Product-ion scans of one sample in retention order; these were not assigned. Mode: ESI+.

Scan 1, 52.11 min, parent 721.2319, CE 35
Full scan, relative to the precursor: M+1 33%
strong (>30%): 271.0847 433.1049
medium (5-30%): 272.1172 559.2836
weak (<5%): 434.2410

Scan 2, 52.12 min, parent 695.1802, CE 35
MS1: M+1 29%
strong (>30%): 315.1297 563.1921
medium (5-30%): 299.1394 477.1373 609.2239
weak (<5%): 519.1385

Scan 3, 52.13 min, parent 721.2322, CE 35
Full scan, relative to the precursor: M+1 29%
strong (>30%): 271.1046 433.0925
medium (5-30%): 559.3113

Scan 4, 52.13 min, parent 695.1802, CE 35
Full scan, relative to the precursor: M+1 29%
strong (>30%): 315.1536 563.2029
medium (5-30%): 299.1415 316.1104 564.1972 609.1315
weak (<5%): 477.1080 519.2117

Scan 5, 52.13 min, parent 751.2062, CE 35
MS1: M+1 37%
strong (>30%): 271.1400 519.1458
medium (5-30%): 433.1424 503.2289
weak (<5%): 313.1953

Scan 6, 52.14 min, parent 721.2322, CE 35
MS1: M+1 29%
strong (>30%): 271.0388 433.1096
medium (5-30%): 272.0629 434.1039 559.2255 560.3452

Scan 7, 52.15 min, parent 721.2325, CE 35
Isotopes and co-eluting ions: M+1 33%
strong (>30%): 271.0601 433.1932
medium (5-30%): 559.2945

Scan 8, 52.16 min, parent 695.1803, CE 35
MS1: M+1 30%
strong (>30%): 315.1429 563.1612
medium (5-30%): 299.1355 316.1351 564.2122 609.1680
weak (<5%): 300.1171 477.1168 519.1696

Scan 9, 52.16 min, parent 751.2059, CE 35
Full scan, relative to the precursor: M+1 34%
strong (>30%): 271.0580 519.1691
medium (5-30%): 503.1810
weak (<5%): 233.0313 313.1727 433.1002

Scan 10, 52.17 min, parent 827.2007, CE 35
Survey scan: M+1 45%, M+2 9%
strong (>30%): 271.0712 519.1854
medium (5-30%): 291.1595 433.1688 579.3287
weak (<5%): 651.2731 741.0361

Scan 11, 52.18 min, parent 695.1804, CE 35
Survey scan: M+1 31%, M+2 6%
strong (>30%): 315.1175 563.2361
medium (5-30%): 299.1064 477.1118 609.1951
weak (<5%): 519.2681

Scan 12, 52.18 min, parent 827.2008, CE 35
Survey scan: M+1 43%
strong (>30%): 271.1416 519.1504
medium (5-30%): 433.1445 579.1933
weak (<5%): 291.1950 651.2816

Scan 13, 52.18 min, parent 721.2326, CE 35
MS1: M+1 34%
strong (>30%): 271.0561 433.1733
medium (5-30%): 559.3315

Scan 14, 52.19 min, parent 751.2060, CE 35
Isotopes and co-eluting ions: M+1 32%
strong (>30%): 271.0858 519.1254
medium (5-30%): 233.1046 433.2043 503.2460
weak (<5%): 665.1485

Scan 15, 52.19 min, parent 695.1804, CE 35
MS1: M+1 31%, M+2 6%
strong (>30%): 315.1792 563.1794
medium (5-30%): 299.1149 316.2607 564.2394 609.1289
weak (<5%): 300.1526 477.0883 519.1569

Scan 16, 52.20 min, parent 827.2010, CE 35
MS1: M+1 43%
strong (>30%): 271.0819 519.1368
medium (5-30%): 433.1635 579.2469
weak (<5%): 291.0993 651.3084

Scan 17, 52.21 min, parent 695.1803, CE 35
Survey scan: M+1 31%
strong (>30%): 315.1550 563.1721
medium (5-30%): 299.1637 609.2057
weak (<5%): 477.1340 519.1257

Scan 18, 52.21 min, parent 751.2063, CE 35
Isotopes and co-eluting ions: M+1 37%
strong (>30%): 271.0529 519.2365
medium (5-30%): 233.1142 433.1429 503.2798
weak (<5%): 475.1998 665.2473

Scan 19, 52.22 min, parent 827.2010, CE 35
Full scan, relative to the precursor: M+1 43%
strong (>30%): 271.0979 519.1782
medium (5-30%): 433.0974 520.1727 579.2435
weak (<5%): 291.2199 651.2177

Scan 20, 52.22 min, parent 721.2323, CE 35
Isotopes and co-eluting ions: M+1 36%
strong (>30%): 271.1376 433.1307
medium (5-30%): 559.3371

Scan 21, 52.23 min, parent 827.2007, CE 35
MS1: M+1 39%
strong (>30%): 271.0871 519.2283
medium (5-30%): 291.1633 433.0856 579.2646
weak (<5%): 651.2697

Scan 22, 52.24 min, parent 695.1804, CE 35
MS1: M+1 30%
strong (>30%): 315.1116 563.1683
medium (5-30%): 299.1268 609.2023
weak (<5%): 477.2463 519.2589

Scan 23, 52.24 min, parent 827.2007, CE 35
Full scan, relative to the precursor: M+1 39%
strong (>30%): 271.0875 519.1660
medium (5-30%): 433.1402 520.1673 579.1783
weak (<5%): 291.1557 651.2003

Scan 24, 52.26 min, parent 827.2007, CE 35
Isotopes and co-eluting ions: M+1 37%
strong (>30%): 271.1279 519.1595
medium (5-30%): 433.1385 579.3036
weak (<5%): 291.2067 475.3211 651.2307

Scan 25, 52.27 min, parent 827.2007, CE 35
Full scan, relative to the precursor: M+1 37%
strong (>30%): 271.1136 519.1713
medium (5-30%): 433.1632 579.2016
weak (<5%): 291.2144 475.1630 520.2125 651.2226

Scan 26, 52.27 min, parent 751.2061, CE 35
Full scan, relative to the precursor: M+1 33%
strong (>30%): 271.1715 519.1553
medium (5-30%): 233.1135 433.2233 503.3096
weak (<5%): 665.2552

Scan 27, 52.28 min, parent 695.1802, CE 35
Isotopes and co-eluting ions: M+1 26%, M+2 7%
strong (>30%): 315.1506 563.1436
medium (5-30%): 299.1570 477.1619 609.0793
weak (<5%): 519.2577

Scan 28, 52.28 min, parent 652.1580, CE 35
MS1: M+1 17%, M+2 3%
strong (>30%): 271.0876 519.1675
medium (5-30%): 272.1765 520.1266 565.1601
weak (<5%): 433.1351

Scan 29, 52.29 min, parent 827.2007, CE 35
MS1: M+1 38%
strong (>30%): 271.0723 519.1572
medium (5-30%): 433.1411 579.1722
weak (<5%): 291.2095 651.2318

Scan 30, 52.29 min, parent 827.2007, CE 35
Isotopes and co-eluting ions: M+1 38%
strong (>30%): 271.0928 519.1669
medium (5-30%): 433.1931 579.1927
weak (<5%): 291.1365 651.2048

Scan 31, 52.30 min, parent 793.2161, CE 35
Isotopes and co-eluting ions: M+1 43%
strong (>30%): 271.0806 519.1324
medium (5-30%): 433.1690
weak (<5%): 545.3134 775.3288

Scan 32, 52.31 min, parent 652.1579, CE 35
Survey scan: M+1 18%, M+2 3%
strong (>30%): 271.0847 519.1196
medium (5-30%): 272.0974 520.2388 565.1587
weak (<5%): 433.1076 475.1795

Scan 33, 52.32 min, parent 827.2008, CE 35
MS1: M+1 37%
strong (>30%): 271.0855 519.1417
medium (5-30%): 433.1486 579.2921
weak (<5%): 291.1635 651.2851

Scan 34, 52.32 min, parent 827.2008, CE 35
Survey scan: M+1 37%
strong (>30%): 271.0931 519.1539
medium (5-30%): 433.1173 579.2025
weak (<5%): 291.2058 520.2319 651.1967

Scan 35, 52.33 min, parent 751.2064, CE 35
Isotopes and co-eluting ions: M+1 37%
strong (>30%): 271.1562 519.2209
medium (5-30%): 433.1387 503.3170
weak (<5%): 233.0637 301.2390 475.1725 665.2215 733.2387

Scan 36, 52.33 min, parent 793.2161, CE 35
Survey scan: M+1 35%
strong (>30%): 271.0672 519.2098
medium (5-30%): 433.2194 545.2143
weak (<5%): 475.1602

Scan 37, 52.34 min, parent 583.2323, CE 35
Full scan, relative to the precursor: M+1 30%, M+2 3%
strong (>30%): 359.0756 443.0963 461.1794 565.2772
medium (5-30%): 253.1739 313.1528 481.3154 499.2604 547.3189 564.3922
weak (<5%): 519.3401 546.5743

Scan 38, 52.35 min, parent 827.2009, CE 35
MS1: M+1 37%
strong (>30%): 271.0798 519.1956
medium (5-30%): 433.1636
weak (<5%): 291.1644 579.3323 651.3224

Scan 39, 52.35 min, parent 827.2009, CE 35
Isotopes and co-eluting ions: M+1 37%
strong (>30%): 271.0862 519.1492
medium (5-30%): 433.1506 579.2116
weak (<5%): 291.1238 520.1944 651.3199

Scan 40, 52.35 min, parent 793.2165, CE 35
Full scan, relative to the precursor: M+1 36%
strong (>30%): 271.1024 519.2399
medium (5-30%): 433.1036 545.3043
weak (<5%): 475.1141 775.3427

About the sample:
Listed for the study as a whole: Petroselinum crispum, blank sample
Acquired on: LTQ-FT (Thermo Fisher Scientific)
This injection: organism: Petroselinum crispum; treatment: cultivation shelf grown, 15N labeled; tissue: shoot; cultivar: Paramount
Project: LC-MS analysis of parsley
